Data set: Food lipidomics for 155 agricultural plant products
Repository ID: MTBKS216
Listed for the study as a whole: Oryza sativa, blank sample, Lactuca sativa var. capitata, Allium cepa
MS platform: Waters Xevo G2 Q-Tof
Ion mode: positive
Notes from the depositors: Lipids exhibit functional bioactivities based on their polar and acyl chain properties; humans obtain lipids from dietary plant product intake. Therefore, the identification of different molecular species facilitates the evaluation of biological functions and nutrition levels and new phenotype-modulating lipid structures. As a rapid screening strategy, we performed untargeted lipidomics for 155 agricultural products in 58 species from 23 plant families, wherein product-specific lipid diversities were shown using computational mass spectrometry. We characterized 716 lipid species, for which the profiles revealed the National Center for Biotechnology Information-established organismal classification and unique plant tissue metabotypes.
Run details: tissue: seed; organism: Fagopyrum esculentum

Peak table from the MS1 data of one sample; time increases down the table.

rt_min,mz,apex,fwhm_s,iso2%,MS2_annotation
0.25,118.087,2.9e4,6,-,
0.25,104.108,2.7e4,4,-,
0.25,743.199,6.4e3,7,-,
0.25,107.050,4.7e3,5,-,
0.25,301.143,3.0e3,4,-,
0.25,1015.269,2.7e3,6,-,
0.25,267.122,2.0e3,7,-,
0.28,196.095,7.0e4,5,-,
0.28,156.103,2.0e4,6,-,
0.28,138.093,8.9e3,6,-,
0.28,174.113,7.0e3,6,-,
0.28,151.097,5.9e3,5,-,
0.28,195.124,4.3e3,6,-,
0.28,173.078,2.9e3,4,-,
0.28,365.109,2.9e3,6,-,
0.28,124.076,2.4e3,6,-,
0.28,152.072,2.1e3,7,-,
0.28,225.113,2.0e3,8,-,
0.28,130.160,2.0e3,7,-,
0.30,136.062,6.0e3,6,-,
0.32,269.113,8.9e3,5,-,
0.35,163.134,2.5e3,4,-,
0.35,195.137,1.9e3,4,-,
0.36,171.149,6.6e3,6,-,
0.40,226.181,2.3e3,6,-,
0.42,205.145,4.0e3,5,-,
0.45,228.197,1.4e4,7,-,
0.47,123.081,2.1e3,6,-,
0.52,279.160,2.5e3,12,-,
0.53,144.983,3.7e3,35,-,
0.61,147.932,2.0e3,25,-,
0.68,147.929,2.1e3,2,-,
0.73,227.129,3.1e3,102,-,
0.73,147.932,2.3e3,7,-,
0.77,169.087,3.1e3,16,-,
0.86,146.981,2.0e3,18,-,
0.97,169.086,2.9e3,9,-,
0.98,279.159,2.9e3,6,-,
1.00,297.242,2.1e3,4,-,
1.01,315.253,3.3e3,6,-,
1.02,337.236,3.0e3,4,-,
1.02,297.244,2.8e3,4,-,
1.07,229.143,2.0e3,11,-,
1.10,288.251,2.4e3,2,-,
1.14,288.253,3.1e3,3,-,
1.22,277.217,2.4e3,4,-,
1.22,211.133,2.7e3,25,-,
1.27,316.285,3.0e4,6,-,
1.30,259.191,2.0e3,6,-,
1.32,279.159,1.1e4,8,-,
1.32,149.024,6.1e3,9,-,
1.32,205.087,3.9e3,9,-,
1.34,281.249,2.4e3,6,-,
1.35,298.274,2.0e4,8,-,
1.35,280.263,3.9e3,6,-,
1.40,183.103,2.4e3,24,-,
1.40,280.265,2.0e3,1,-,
1.42,169.087,2.6e3,73,-,
1.42,269.248,2.2e3,24,-,
1.46,277.217,2.4e3,2,-,
1.48,277.214,2.7e3,6,-,
1.49,318.301,6.2e3,5,-,
1.51,279.232,1.5e4,6,6,
1.51,319.226,3.0e3,5,-,
1.55,295.227,5.1e3,8,-,
1.59,366.337,4.6e3,4,-,
1.66,149.932,2.0e3,57,-,
1.69,520.340,7.3e4,4,5,LPC 18:2; C26H50NO7P [M+H]+
1.70,542.320,2.2e3,4,-,
1.74,478.291,5.3e3,4,-,
1.77,622.381,5.4e3,7,-,
1.78,279.232,7.3e3,5,9,
1.78,342.337,3.3e3,4,-,
1.78,496.341,2.5e3,4,-,
1.78,289.240,2.1e3,2,-,
1.78,311.293,1.9e3,7,-,
1.79,297.242,6.4e3,5,-,
1.84,627.334,3.9e3,6,-,
1.85,504.324,1.1e4,4,-,
1.90,496.340,2.0e4,4,5,LPC 16:0; C24H50NO7P [M+H]+
1.91,368.350,7.9e3,5,-,
1.98,311.293,2.2e3,20,-,
2.02,522.355,1.5e5,4,7,LPC 18:1; C26H52NO7P [M+H]+
2.02,544.338,4.8e3,4,-,
2.04,370.295,2.4e3,2,-,
2.04,353.265,2.1e3,3,-,
2.09,480.308,5.6e3,3,-,
2.09,281.247,4.1e3,4,-,
2.09,299.259,2.4e3,6,-,
2.11,629.350,3.2e3,8,-,
2.11,279.160,3.1e3,52,-,
2.11,624.398,5.9e3,7,8,
2.11,149.024,2.3e3,29,-,
2.14,324.290,2.7e4,4,-,
2.14,336.325,1.3e4,5,-,
2.14,228.197,4.3e3,5,-,
2.18,566.381,5.5e5,5,7,
2.18,588.363,1.2e4,5,-,
2.18,604.334,3.3e3,3,-,
2.20,352.320,9.7e3,7,-,
2.33,300.290,6.9e3,3,-,
2.33,337.273,6.1e3,4,-,
2.35,377.267,2.8e4,4,-,
2.35,372.311,2.7e4,4,-,
2.35,355.285,2.2e4,4,-,
2.35,263.237,9.5e3,4,-,
2.35,393.240,5.5e3,5,-,
2.35,227.130,2.5e3,8,-,
2.35,245.228,2.2e3,5,-,
2.40,227.127,3.4e3,15,-,
2.42,524.369,2.3e3,4,-,
2.42,257.265,2.3e3,3,-,
2.42,256.264,1.1e4,3,-,
2.42,211.134,2.0e3,53,-,
2.45,296.260,2.4e3,3,-,
2.48,326.305,2.4e4,3,-,
2.49,550.387,3.0e3,4,-,
2.50,354.337,6.1e3,6,-,
2.51,380.316,3.3e3,3,-,
2.51,211.134,2.2e3,7,-,
2.52,336.327,2.5e3,3,-,
2.55,313.273,2.8e3,2,-,
2.56,331.284,5.1e3,3,-,
2.56,353.266,8.8e3,3,-,
2.57,436.342,6.5e3,2,6,
2.60,428.318,2.0e3,3,-,
2.64,282.280,4.8e3,2,-,
2.66,379.282,2.3e4,4,-,
2.66,395.255,3.8e3,4,-,
2.68,357.300,2.3e4,4,3,
2.68,374.327,1.4e4,4,-,
2.68,339.288,4.5e3,4,-,
2.70,386.305,8.2e3,4,-,
2.72,227.129,3.2e3,35,-,
2.72,394.331,3.1e3,3,-,
2.72,169.087,2.7e3,69,-,
2.74,149.932,3.5e3,5,-,
2.75,298.274,1.0e4,4,-,
2.75,147.932,3.8e3,5,-,
2.75,190.958,2.5e3,5,-,
2.76,303.229,2.4e3,5,-,
2.77,444.381,8.3e3,5,-,
2.77,188.958,2.3e3,13,-,
2.77,228.196,4.5e4,3,-,
2.77,173.132,7.6e3,3,-,
2.77,408.309,6.8e3,3,-,
2.77,244.191,5.1e3,4,-,
2.77,226.180,3.9e3,4,-,
2.77,191.142,3.4e3,3,-,
2.77,270.243,2.4e3,5,-,
2.79,771.650,2.9e3,2,-,
2.79,163.149,2.9e3,3,-,
2.79,211.170,2.9e3,4,-,
2.79,193.157,2.6e3,4,-,
2.80,209.153,3.4e3,4,-,
2.85,384.347,2.2e3,11,-,
2.86,370.311,4.6e3,2,-,
2.87,438.357,1.1e4,3,-,
2.87,460.339,2.4e3,3,-,
2.87,362.305,2.0e3,4,-,
2.88,420.342,2.6e3,4,-,
2.92,228.196,2.7e4,4,-,
2.92,244.191,1.1e4,4,-,
2.92,444.377,3.0e3,5,-,
2.92,163.149,2.5e3,4,-,
2.92,424.284,2.1e3,5,-,
2.92,193.158,2.1e3,4,-,
2.92,226.181,2.0e3,4,-,
2.95,284.294,3.0e4,4,-,
2.96,147.929,1.9e3,5,-,
2.98,190.957,2.0e3,9,-,
2.98,211.133,2.0e3,26,-,
2.99,388.321,7.3e3,2,-,
2.99,396.345,4.2e3,3,-,
2.99,279.158,2.7e3,9,-,
3.00,396.349,3.7e3,2,-,
3.02,310.310,6.9e3,3,-,
3.02,183.102,2.4e3,15,-,
3.03,169.088,2.0e3,3,-,
3.04,629.403,2.4e3,3,-,
3.04,607.422,5.4e3,2,-,
3.08,300.291,2.8e3,4,-,
3.08,188.959,2.1e3,22,-,
3.09,190.959,2.2e3,7,-,
3.10,407.310,2.7e3,3,-,
3.15,336.326,5.0e3,3,-,
3.15,372.325,2.7e3,2,-,
3.17,414.266,2.7e3,4,-,
3.20,413.266,9.9e3,8,3,
3.20,798.581,6.4e3,5,7,
3.20,429.238,3.9e3,8,-,
3.20,167.034,3.3e3,9,-,
3.20,449.340,3.1e3,8,-,
3.22,391.284,1.4e5,9,5,
3.22,149.024,1.1e4,9,-,
3.22,279.160,7.9e3,10,-,
3.22,261.149,2.3e3,9,-,
3.22,803.547,2.2e3,4,-,
3.23,429.241,3.4e3,7,-,
3.27,371.315,1.0e4,7,-,
